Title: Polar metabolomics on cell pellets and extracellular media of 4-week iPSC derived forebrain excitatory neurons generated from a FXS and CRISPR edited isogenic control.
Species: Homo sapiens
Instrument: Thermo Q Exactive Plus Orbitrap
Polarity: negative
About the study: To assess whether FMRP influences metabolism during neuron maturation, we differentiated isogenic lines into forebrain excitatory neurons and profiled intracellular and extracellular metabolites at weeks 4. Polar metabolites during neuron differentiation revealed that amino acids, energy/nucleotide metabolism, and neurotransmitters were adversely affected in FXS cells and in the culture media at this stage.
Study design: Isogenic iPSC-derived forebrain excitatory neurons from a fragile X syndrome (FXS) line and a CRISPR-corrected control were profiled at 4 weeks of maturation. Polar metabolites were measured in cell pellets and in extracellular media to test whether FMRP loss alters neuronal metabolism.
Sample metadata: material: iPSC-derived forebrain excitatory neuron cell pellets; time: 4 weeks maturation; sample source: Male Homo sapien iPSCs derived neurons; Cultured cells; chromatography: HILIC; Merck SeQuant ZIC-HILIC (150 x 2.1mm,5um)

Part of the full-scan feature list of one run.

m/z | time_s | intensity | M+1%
142.040 | 409 | 3.3e5 | -
158.072 | 409 | 3.2e5 | -
158.035 | 409 | 3.2e5 | -
164.082 | 409 | 3.2e5 | -
191.093 | 409 | 3.2e5 | -
174.078 | 409 | 3.0e5 | -
255.100 | 409 | 3.0e5 | -
143.036 | 409 | 3.0e5 | -
165.077 | 409 | 2.9e5 | -
176.046 | 409 | 2.9e5 | -
205.073 | 409 | 2.9e5 | -
176.082 | 409 | 2.9e5 | -
203.057 | 409 | 2.9e5 | -
172.051 | 409 | 2.8e5 | -
230.105 | 409 | 2.8e5 | -
239.105 | 409 | 2.7e5 | -
213.078 | 409 | 2.7e5 | -
182.047 | 409 | 2.7e5 | -
211.073 | 409 | 2.7e5 | -
135.067 | 409 | 2.7e5 | -
160.062 | 409 | 2.7e5 | -
115.029 | 409 | 2.7e5 | -
151.050 | 409 | 2.7e5 | -
135.019 | 409 | 2.6e5 | -
226.073 | 409 | 2.6e5 | -
240.089 | 409 | 2.6e5 | 23
185.046 | 409 | 2.6e5 | -
243.100 | 409 | 2.5e5 | -
162.078 | 409 | 2.5e5 | -
241.084 | 409 | 2.4e5 | -
242.105 | 409 | 2.4e5 | -
223.074 | 409 | 2.4e5 | -
229.084 | 409 | 2.4e5 | -
190.062 | 409 | 2.3e5 | -
197.083 | 409 | 2.2e5 | -
199.073 | 409 | 2.2e5 | -
224.094 | 409 | 2.2e5 | -
177.041 | 409 | 2.2e5 | -
170.046 | 409 | 2.1e5 | -
162.030 | 409 | 2.1e5 | -
218.068 | 409 | 2.1e5 | -
253.086 | 409 | 2.1e5 | -
212.057 | 409 | 2.1e5 | -
217.073 | 409 | 2.0e5 | -
230.068 | 409 | 2.0e5 | -
232.084 | 409 | 2.0e5 | -
137.046 | 409 | 2.0e5 | -
176.057 | 409 | 2.0e5 | -
188.094 | 409 | 2.0e5 | -
227.105 | 409 | 2.0e5 | -
144.019 | 409 | 1.9e5 | -
180.077 | 409 | 1.9e5 | -
187.073 | 409 | 1.9e5 | -
117.045 | 409 | 1.9e5 | -
149.035 | 409 | 1.9e5 | -
218.104 | 409 | 1.8e5 | -
215.093 | 409 | 1.8e5 | -
219.088 | 409 | 1.8e5 | -
252.100 | 409 | 1.8e5 | -
151.061 | 409 | 1.8e5 | -
201.089 | 409 | 1.7e5 | -
267.101 | 409 | 1.7e5 | -
271.095 | 409 | 1.7e5 | -
282.111 | 409 | 1.6e5 | -
141.020 | 409 | 1.6e5 | -
141.030 | 409 | 1.5e5 | -
215.057 | 409 | 1.5e5 | -
227.069 | 409 | 1.5e5 | -
244.084 | 409 | 1.5e5 | -
257.116 | 409 | 1.4e5 | -
251.106 | 409 | 1.4e5 | -
189.041 | 409 | 1.4e5 | -
195.067 | 409 | 1.4e5 | -
207.088 | 409 | 1.4e5 | -
246.100 | 409 | 1.4e5 | -
123.030 | 409 | 1.4e5 | -
192.077 | 409 | 1.4e5 | -
108.032 | 409 | 1.4e5 | -
146.046 | 409 | 1.4e5 | -
222.078 | 409 | 1.4e5 | 8
264.101 | 409 | 1.4e5 | -
231.089 | 409 | 1.3e5 | -
82.040 | 410 | 1.1e6 | -
95.024 | 410 | 9.4e5 | -
108.019 | 410 | 8.8e5 | -
111.055 | 410 | 7.1e5 | -
125.035 | 410 | 6.3e5 | -
111.019 | 410 | 6.0e5 | -
97.039 | 410 | 5.9e5 | -
108.056 | 410 | 4.7e5 | -
114.019 | 410 | 4.1e5 | -
104.024 | 410 | 3.1e5 | -
140.046 | 410 | 2.8e5 | -
115.014 | 410 | 2.5e5 | -
98.035 | 410 | 2.2e5 | -
97.003 | 410 | 2.0e5 | -
100.003 | 410 | 1.6e5 | -
126.030 | 410 | 1.4e5 | -
141.066 | 410 | 1.4e5 | -
162.959 | 416 | 2.5e5 | -
287.053 | 418 | 1.5e5 | 15
114.018 | 419 | 2.1e5 | -
225.089 | 420 | 2.2e5 | -
228.089 | 420 | 1.8e5 | -
270.946 | 425 | 6.3e5 | 5
105.045 | 426 | 1.2e6 | -
163.062 | 426 | 1.2e6 | -
121.051 | 426 | 1.2e6 | -
90.008 | 426 | 1.0e6 | -
159.067 | 426 | 9.9e5 | -
93.008 | 426 | 9.3e5 | -
175.062 | 426 | 9.2e5 | -
150.066 | 426 | 9.2e5 | -
186.078 | 426 | 8.5e5 | -
107.024 | 426 | 8.5e5 | -
147.067 | 426 | 7.9e5 | -
162.066 | 426 | 7.4e5 | -
121.040 | 426 | 7.2e5 | -
189.078 | 426 | 6.7e5 | -
144.056 | 426 | 6.6e5 | -
172.062 | 426 | 6.6e5 | -
110.035 | 426 | 6.5e5 | -
197.807 | 426 | 6.5e5 | -
187.062 | 426 | 6.2e5 | -
198.078 | 426 | 6.1e5 | -
173.046 | 426 | 5.7e5 | -
95.024 | 426 | 5.7e5 | -
202.073 | 426 | 5.7e5 | -
160.051 | 426 | 5.6e5 | -
119.024 | 426 | 5.4e5 | -
149.046 | 426 | 5.3e5 | -
108.019 | 426 | 5.2e5 | -
146.035 | 426 | 5.2e5 | -
177.077 | 426 | 5.2e5 | -
173.083 | 426 | 5.0e5 | -
133.040 | 426 | 4.9e5 | -
111.008 | 426 | 4.7e5 | -
146.071 | 426 | 4.6e5 | -
216.089 | 426 | 4.5e5 | -
116.024 | 426 | 4.4e5 | -
195.810 | 426 | 4.4e5 | -
214.073 | 426 | 4.3e5 | -
201.078 | 426 | 4.2e5 | -
164.046 | 426 | 3.9e5 | -
184.062 | 426 | 3.8e5 | -
135.055 | 426 | 3.8e5 | -
190.073 | 426 | 3.8e5 | -
213.089 | 426 | 3.8e5 | -
210.078 | 426 | 3.7e5 | -
138.066 | 426 | 3.6e5 | -
108.056 | 426 | 3.6e5 | -
228.089 | 426 | 3.4e5 | -
225.089 | 426 | 3.3e5 | -
183.067 | 426 | 3.3e5 | -
185.083 | 426 | 3.2e5 | -
161.082 | 426 | 3.2e5 | -
174.067 | 426 | 3.2e5 | -
89.013 | 426 | 3.2e5 | -
139.050 | 426 | 3.1e5 | -
203.093 | 426 | 3.1e5 | -
150.030 | 426 | 3.1e5 | -
191.056 | 426 | 3.0e5 | -
199.805 | 426 | 3.0e5 | -
96.055 | 426 | 2.9e5 | -
196.062 | 426 | 2.9e5 | -
204.089 | 426 | 2.9e5 | -
178.062 | 426 | 2.8e5 | -
134.071 | 426 | 2.8e5 | -
156.056 | 426 | 2.7e5 | -
200.094 | 426 | 2.7e5 | -
191.093 | 426 | 2.5e5 | -
212.094 | 426 | 2.5e5 | -
151.050 | 426 | 2.5e5 | -
193.072 | 426 | 2.3e5 | -
230.105 | 426 | 2.3e5 | -
142.040 | 426 | 2.3e5 | -
119.060 | 426 | 2.2e5 | -
164.082 | 426 | 2.2e5 | -
151.062 | 426 | 2.2e5 | -
226.073 | 426 | 2.2e5 | -
255.100 | 426 | 2.1e5 | -
239.105 | 426 | 2.0e5 | -
158.072 | 426 | 2.0e5 | -
165.077 | 426 | 2.0e5 | -
229.084 | 426 | 1.9e5 | -
176.082 | 426 | 1.9e5 | -
240.089 | 426 | 1.9e5 | -
162.030 | 426 | 1.8e5 | -
224.094 | 426 | 1.8e5 | -
217.073 | 426 | 1.7e5 | -
143.035 | 426 | 1.7e5 | -
203.057 | 426 | 1.6e5 | -
180.077 | 426 | 1.6e5 | -
188.093 | 426 | 1.6e5 | -
115.029 | 426 | 1.6e5 | -
213.078 | 426 | 1.5e5 | -
218.104 | 426 | 1.5e5 | -
147.055 | 426 | 1.5e5 | -
164.835 | 426 | 1.5e5 | -
257.116 | 426 | 1.4e5 | -
269.116 | 426 | 1.4e5 | -
167.835 | 426 | 1.4e5 | -
226.012 | 427 | 5.3e5 | 8
243.100 | 427 | 2.2e5 | -
169.833 | 427 | 1.9e5 | -
241.084 | 427 | 1.8e5 | -
242.105 | 427 | 1.8e5 | -
98.035 | 427 | 1.7e5 | -
232.084 | 427 | 1.5e5 | -
223.074 | 427 | 1.4e5 | -
230.068 | 427 | 1.4e5 | -
173.008 | 429 | 9.2e5 | -
142.998 | 429 | 8.2e5 | -
215.033 | 429 | 5.7e5 | -
254.882 | 429 | 3.3e5 | -
252.884 | 429 | 3.2e5 | -
328.169 | 429 | 2.6e5 | 18
167.020 | 429 | 2.5e5 | -
217.030 | 429 | 2.0e5 | -
329.153 | 429 | 1.5e5 | 7
260.998 | 430 | 6.6e5 | 8
182.824 | 430 | 2.6e5 | -
171.077 | 430 | 1.5e5 | -
180.826 | 430 | 1.4e5 | -
332.860 | 430 | 1.4e5 | 5
138.874 | 432 | 6.6e5 | -
164.038 | 432 | 4.5e5 | -
209.934 | 432 | 4.4e5 | -
314.906 | 432 | 4.1e5 | -
165.837 | 432 | 3.9e5 | -
163.839 | 432 | 3.6e5 | -
245.114 | 432 | 3.3e5 | 13
286.048 | 432 | 2.7e5 | -
163.024 | 432 | 2.4e5 | -
140.872 | 432 | 1.8e5 | -
239.004 | 432 | 1.8e5 | -
330.919 | 433 | 7.6e5 | 24
136.877 | 433 | 5.7e5 | -
220.049 | 433 | 5.0e5 | -
276.932 | 433 | 4.3e5 | -
336.899 | 433 | 3.4e5 | 22
329.923 | 433 | 1.9e5 | -
150.886 | 433 | 1.9e5 | -
267.035 | 433 | 1.7e5 | -
110.975 | 433 | 1.4e5 | -
371.009 | 433 | 1.4e5 | 13
293.055 | 433 | 3.1e5 | 15
362.027 | 433 | 1.8e5 | -
80.964 | 435 | 6.6e5 | -
363.023 | 435 | 6.5e5 | 14
289.070 | 435 | 3.4e5 | -
253.086 | 435 | 2.2e5 | -
110.035 | 436 | 1.0e6 | -
125.035 | 436 | 9.7e5 | -
108.019 | 436 | 9.6e5 | -
95.024 | 436 | 9.2e5 | -
82.040 | 436 | 9.0e5 | -
177.077 | 436 | 7.2e5 | -
149.046 | 436 | 7.1e5 | -
152.046 | 436 | 7.0e5 | -
137.035 | 436 | 6.7e5 | -
111.019 | 436 | 6.4e5 | -
146.035 | 436 | 6.0e5 | -
138.066 | 436 | 5.6e5 | -
184.062 | 436 | 5.2e5 | -
164.046 | 436 | 5.2e5 | -
150.030 | 436 | 5.1e5 | -
166.061 | 436 | 5.0e5 | -
123.019 | 436 | 5.0e5 | -
138.030 | 436 | 4.8e5 | -
160.062 | 436 | 4.8e5 | -
114.019 | 436 | 4.5e5 | -
96.008 | 436 | 4.4e5 | -
108.056 | 436 | 4.0e5 | -
110.024 | 436 | 3.9e5 | -
140.046 | 436 | 3.9e5 | -
188.057 | 436 | 3.8e5 | -
225.089 | 436 | 3.7e5 | -
137.046 | 436 | 3.3e5 | -
169.097 | 436 | 3.1e5 | -
228.089 | 436 | 3.1e5 | -
176.046 | 436 | 2.7e5 | -
165.077 | 436 | 2.7e5 | -
212.094 | 436 | 2.7e5 | -
200.057 | 436 | 2.6e5 | -
371.137 | 436 | 2.6e5 | -
243.100 | 436 | 2.5e5 | -
230.105 | 436 | 2.4e5 | -
255.100 | 436 | 2.4e5 | -
241.084 | 436 | 2.2e5 | -
199.073 | 436 | 2.0e5 | -
239.105 | 436 | 2.0e5 | -
142.040 | 436 | 1.9e5 | -
162.078 | 436 | 1.9e5 | -
201.088 | 436 | 1.9e5 | -
229.084 | 436 | 1.9e5 | -
232.084 | 436 | 1.8e5 | -
174.946 | 436 | 1.8e5 | -
126.030 | 436 | 1.8e5 | -
100.003 | 436 | 1.8e5 | -
162.030 | 436 | 1.7e5 | -
287.043 | 436 | 1.7e5 | -
240.089 | 436 | 1.7e5 | -
141.030 | 436 | 1.7e5 | -
227.105 | 436 | 1.6e5 | -
155.045 | 436 | 1.5e5 | -
389.020 | 436 | 1.5e5 | -
257.116 | 436 | 1.4e5 | -
246.100 | 436 | 1.4e5 | -
187.073 | 436 | 1.4e5 | -
226.073 | 436 | 1.4e5 | -
267.100 | 436 | 1.4e5 | -
223.074 | 436 | 1.4e5 | -
244.084 | 436 | 1.3e5 | -
112.039 | 438 | 8.6e5 | -
364.890 | 438 | 3.1e5 | -
292.104 | 438 | 2.7e5 | -
206.072 | 438 | 2.6e5 | -
134.883 | 438 | 2.5e5 | -
366.886 | 438 | 1.7e5 | -
258.921 | 440 | 6.2e5 | -
346.891 | 442 | 2.1e5 | -
248.054 | 442 | 2.2e5 | -
144.869 | 443 | 3.7e5 | -
288.877 | 443 | 1.3e5 | -
310.903 | 445 | 3.6e5 | -
292.892 | 445 | 2.5e5 | -
199.954 | 445 | 1.6e5 | -
370.869 | 445 | 2.2e5 | 27
220.101 | 446 | 1.0e6 | -
87.007 | 446 | 6.1e5 | -
246.057 | 446 | 5.4e5 | -
146.866 | 446 | 3.7e5 | -
197.957 | 446 | 3.6e5 | -
286.880 | 446 | 1.8e5 | -
215.010 | 446 | 1.7e5 | -
128.009 | 446 | 1.3e5 | -
148.051 | 448 | 1.1e6 | -
130.040 | 448 | 1.1e6 | 7
171.067 | 448 | 1.1e6 | -
157.051 | 448 | 1.1e6 | -
136.051 | 448 | 1.0e6 | -
133.051 | 448 | 1.0e6 | -
112.984 | 448 | 9.9e5 | -
122.035 | 448 | 9.5e5 | -
118.040 | 448 | 8.7e5 | -
163.062 | 448 | 8.2e5 | -
175.062 | 448 | 7.0e5 | -
90.008 | 448 | 6.1e5 | -
147.067 | 448 | 6.1e5 | -
186.078 | 448 | 6.0e5 | -
93.008 | 448 | 5.5e5 | -
162.842 | 448 | 5.5e5 | -
107.024 | 448 | 5.4e5 | -
164.839 | 448 | 5.2e5 | -
116.034 | 448 | 5.2e5 | -
189.078 | 448 | 5.0e5 | -
150.066 | 448 | 4.9e5 | -
172.062 | 448 | 4.7e5 | -
160.051 | 448 | 4.6e5 | 17
78.958 | 448 | 4.4e5 | -
187.062 | 448 | 4.4e5 | -
162.066 | 448 | 4.4e5 | -
198.078 | 448 | 4.3e5 | -
173.046 | 448 | 4.3e5 | -
116.024 | 448 | 4.3e5 | -
96.921 | 448 | 4.3e5 | -
177.077 | 448 | 4.1e5 | -
144.056 | 448 | 4.0e5 | -
146.035 | 448 | 4.0e5 | -
184.062 | 448 | 3.7e5 | -
133.040 | 448 | 3.5e5 | -
149.046 | 448 | 3.5e5 | -
108.019 | 448 | 3.4e5 | -
210.078 | 448 | 3.3e5 | -
190.073 | 448 | 3.3e5 | -
119.024 | 448 | 3.2e5 | -
201.078 | 448 | 3.2e5 | -
225.089 | 448 | 3.1e5 | -
164.046 | 448 | 3.0e5 | -
213.089 | 448 | 2.7e5 | -
200.094 | 448 | 2.6e5 | -
228.089 | 448 | 2.5e5 | -
150.030 | 448 | 2.4e5 | -
139.050 | 448 | 2.3e5 | -
205.072 | 448 | 2.2e5 | -
160.061 | 448 | 2.2e5 | -
123.019 | 448 | 2.1e5 | -
229.084 | 448 | 2.1e5 | -
178.061 | 448 | 2.0e5 | -
234.922 | 448 | 2.0e5 | -
151.050 | 448 | 2.0e5 | -
255.100 | 448 | 2.0e5 | -
161.082 | 448 | 2.0e5 | -
108.056 | 448 | 2.0e5 | -
212.094 | 448 | 1.9e5 | -
243.100 | 448 | 1.9e5 | -
120.019 | 448 | 1.9e5 | -
239.105 | 448 | 1.7e5 | -
174.077 | 448 | 1.7e5 | -
